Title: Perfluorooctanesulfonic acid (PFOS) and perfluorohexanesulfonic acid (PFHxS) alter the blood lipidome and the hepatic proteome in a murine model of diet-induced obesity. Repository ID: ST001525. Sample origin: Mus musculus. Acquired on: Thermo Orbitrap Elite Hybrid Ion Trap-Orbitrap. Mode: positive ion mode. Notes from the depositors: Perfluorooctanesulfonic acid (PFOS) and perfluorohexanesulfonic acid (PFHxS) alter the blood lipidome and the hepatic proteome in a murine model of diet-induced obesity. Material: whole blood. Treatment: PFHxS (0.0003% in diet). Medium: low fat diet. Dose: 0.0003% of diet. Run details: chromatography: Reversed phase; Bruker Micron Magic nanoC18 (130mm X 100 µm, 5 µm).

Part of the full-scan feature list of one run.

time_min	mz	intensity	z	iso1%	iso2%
33.51	447.271	2.1e3	-	-	-
33.51	469.328	2.1e3	1	34	-
33.51	381.187	1.6e3	-	-	-
33.51	481.155	1.0e3	-	-	-
33.51	455.313	1.0e3	-	-	-
33.51	447.235	1.0e3	-	-	-
33.51	653.334	8.7e2	-	-	-
33.51	383.167	6.6e2	-	-	-
33.51	399.038	6.5e2	-	-	-
33.51	547.323	6.2e2	-	-	-
33.53	373.199	3.6e3	-	-	-
33.53	391.209	3.5e3	1	26	40
33.53	383.080	2.9e3	-	-	-
33.53	362.024	2.5e3	-	-	-
33.53	457.128	1.8e3	-	-	-
33.53	367.173	1.7e3	-	-	-
33.53	409.256	1.4e3	-	-	-
33.53	397.082	1.4e3	-	-	-
33.53	434.882	1.1e3	-	-	-
33.53	351.141	1.1e3	-	-	-
33.53	447.292	1.1e3	-	-	-
33.53	381.224	1.1e3	-	-	-
33.53	375.828	8.4e2	-	-	-
33.58	358.071	3.7e3	-	-	-
33.58	414.079	1.6e3	-	-	-
33.58	405.188	1.6e3	-	-	-
33.58	379.208	1.4e3	-	-	-
33.58	361.032	1.1e3	-	-	-
33.58	353.157	1.0e3	-	-	-
33.58	376.763	8.5e2	-	-	-
33.58	385.219	8.3e2	-	-	-
33.58	534.253	8.1e2	-	-	-
33.58	371.220	7.2e2	-	-	-
33.60	357.203	7.5e3	1	19	-
33.60	431.261	6.4e3	1	22	39
33.60	351.178	4.4e3	-	-	-
33.60	414.061	4.0e3	-	-	-
33.60	449.287	3.8e3	-	-	-
33.60	461.287	3.5e3	-	-	-
33.60	407.240	3.2e3	1	28	-
33.60	477.282	2.7e3	-	-	-
33.60	417.261	2.5e3	1	27	-
33.60	367.209	2.1e3	-	-	-
33.60	503.318	2.0e3	-	-	-
33.60	471.095	1.9e3	-	-	-
33.60	407.204	1.8e3	-	-	-
33.60	457.256	1.8e3	-	-	-
33.60	507.255	8.9e2	-	-	-
33.60	397.256	8.8e2	-	-	-
33.60	352.238	8.7e2	-	-	-
33.60	351.086	8.0e2	-	-	-
33.64	385.234	3.0e3	-	-	-
33.64	475.266	2.7e3	1	31	-
33.64	389.229	2.2e3	-	-	-
33.64	421.328	1.7e3	-	-	-
33.64	365.157	1.5e3	-	-	-
33.64	473.056	1.4e3	-	-	-
33.64	393.188	1.3e3	-	-	-
33.64	401.266	1.3e3	-	-	-
33.64	449.251	1.2e3	-	-	-
33.64	515.085	1.0e3	-	-	-
33.64	374.231	8.9e2	-	-	-
33.64	407.146	7.8e2	-	-	-
33.64	435.198	7.5e2	-	-	-
33.68	399.020	6.5e3	1	24	-
33.68	393.225	4.0e3	1	22	-
33.68	475.018	3.3e3	-	-	-
33.68	401.036	3.2e3	-	-	-
33.68	389.193	2.8e3	-	-	-
33.68	419.276	2.4e3	-	-	-
33.68	365.136	2.3e3	-	-	-
33.68	431.240	2.0e3	-	-	-
33.68	543.328	1.3e3	-	-	-
33.68	375.178	1.1e3	-	-	-
33.68	567.047	1.1e3	-	-	-
33.68	350.202	1.1e3	-	-	-
33.68	391.173	1.0e3	-	-	-
33.68	425.251	9.6e2	-	-	-
33.68	373.236	8.9e2	-	-	-
33.68	490.106	8.5e2	-	-	-
33.68	418.228	8.3e2	-	-	-
33.68	376.726	8.1e2	-	-	-
33.68	350.251	7.9e2	-	-	-
33.68	751.510	7.6e2	-	-	-
33.71	403.245	4.5e3	1	27	-
33.71	459.271	3.4e3	1	29	-
33.71	363.178	2.7e3	-	-	-
33.71	421.220	1.7e3	-	-	-
33.71	382.282	1.5e3	-	-	-
33.71	487.302	1.4e3	-	-	-
33.71	387.214	1.4e3	-	-	-
33.71	403.209	1.3e3	-	-	-
33.71	397.183	1.3e3	-	-	-
33.71	593.329	1.0e3	-	-	-
33.71	363.022	9.9e2	-	-	-
33.71	350.165	9.3e2	-	-	-
33.71	376.598	9.3e2	-	-	-
33.71	564.107	9.0e2	-	-	-
33.71	489.317	8.6e2	-	-	-
33.71	379.245	8.2e2	-	-	-
33.71	366.197	6.7e2	-	-	-
33.74	415.232	2.2e3	-	-	-
33.74	375.970	2.0e3	-	-	-
33.74	455.181	1.7e3	-	-	-
33.74	353.194	1.4e3	-	-	-
33.74	369.225	1.2e3	-	-	-
33.74	397.221	1.1e3	-	-	-
33.74	545.343	9.8e2	-	-	-
33.74	367.086	9.4e2	-	-	-
33.74	375.924	8.5e2	-	-	-
33.74	376.587	8.3e2	-	-	-
33.74	427.068	7.2e2	-	-	-
33.77	357.072	9.9e3	-	-	-
33.77	414.072	8.0e3	-	-	-
33.77	503.133	2.9e3	1	41	-
33.77	405.224	2.6e3	-	-	-
33.77	473.075	1.7e3	-	-	-
33.77	396.068	1.5e3	-	-	-
33.77	371.183	1.4e3	-	-	-
33.77	501.086	1.2e3	-	-	-
33.77	460.341	1.2e3	-	-	-
33.77	395.167	1.2e3	-	-	-
33.77	383.240	1.0e3	-	-	-
33.77	501.282	1.0e3	-	-	-
33.77	383.258	8.8e2	-	-	-
33.77	375.932	8.8e2	-	-	-
33.77	489.245	7.3e2	-	-	-
33.81	491.050	5.6e3	1	34	22
33.81	365.230	2.0e3	-	-	-
33.81	361.162	1.8e3	-	-	-
33.81	365.106	1.6e3	-	-	-
33.81	453.140	1.3e3	-	-	-
33.81	416.069	1.2e3	-	-	-
33.81	395.204	1.2e3	-	-	-
33.81	363.141	1.2e3	-	-	-
33.81	490.297	1.1e3	-	-	-
33.81	535.324	1.0e3	-	-	-
33.81	356.220	8.3e2	-	-	-
33.81	443.240	8.0e2	-	-	-
33.81	482.154	7.3e2	-	-	-
33.85	361.198	3.7e3	-	-	-
33.85	397.042	3.2e3	-	-	-
33.85	417.224	2.7e3	-	-	-
33.85	353.145	1.7e3	-	-	-
33.85	376.692	1.4e3	-	-	-
33.85	369.189	1.3e3	-	-	-
33.85	362.085	1.3e3	-	-	-
33.85	393.261	1.1e3	-	-	-
33.85	437.214	9.6e2	-	-	-
33.85	375.939	8.4e2	-	-	-
33.85	427.089	8.2e2	-	-	-
33.85	385.005	8.0e2	-	-	-
33.91	359.219	8.7e3	1	21	-
33.91	359.240	3.0e3	-	-	-
33.91	381.260	2.9e3	-	-	-
33.91	426.290	2.3e3	-	-	-
33.91	531.117	1.4e3	-	-	-
33.91	395.241	1.2e3	-	-	-
33.91	441.104	1.1e3	-	-	-
33.91	376.699	8.0e2	-	-	-
33.91	489.282	7.7e2	-	-	-
33.91	393.101	6.9e2	-	-	-
33.97	395.259	3.3e3	-	-	-
33.97	365.193	3.3e3	-	-	-
33.97	457.098	2.6e3	-	-	-
33.97	403.962	2.4e3	-	-	-
33.97	443.276	2.3e3	-	-	-
33.97	383.155	2.2e3	-	-	-
33.97	472.060	1.7e3	-	-	-
33.97	429.261	1.3e3	-	-	-
33.97	375.752	1.1e3	-	-	-
33.97	383.295	1.0e3	-	-	-
33.97	546.078	8.9e2	-	-	-
33.97	383.167	6.4e2	-	-	-
34.03	353.172	8.7e3	-	-	-
34.03	351.214	5.2e3	1	20	-
34.03	563.088	2.7e3	1	45	-
34.03	427.193	2.6e3	-	-	-
34.03	547.057	1.5e3	-	-	-
34.03	445.256	1.5e3	-	-	-
34.03	376.706	1.3e3	-	-	-
34.03	400.056	8.2e2	-	-	-
34.07	425.287	9.7e3	-	-	-
34.07	425.214	3.4e3	-	-	-
34.07	359.182	2.2e3	-	-	-
34.07	423.199	1.1e3	-	-	-
34.07	561.339	1.0e3	-	-	-
34.07	491.297	9.1e2	-	-	-
34.07	429.224	8.9e2	-	-	-
34.07	636.398	7.2e2	-	-	-
34.10	367.136	8.6e3	1	16	-
34.10	390.275	6.0e3	1	28	-
34.10	451.229	2.3e3	-	-	-
34.10	387.250	1.8e3	-	-	-
34.10	357.147	1.7e3	-	-	-
34.10	350.238	1.2e3	-	-	-
34.10	376.562	1.1e3	-	-	-
34.10	375.837	1.1e3	-	-	-
34.10	543.328	9.5e2	-	-	-
34.10	376.608	7.2e2	-	-	-
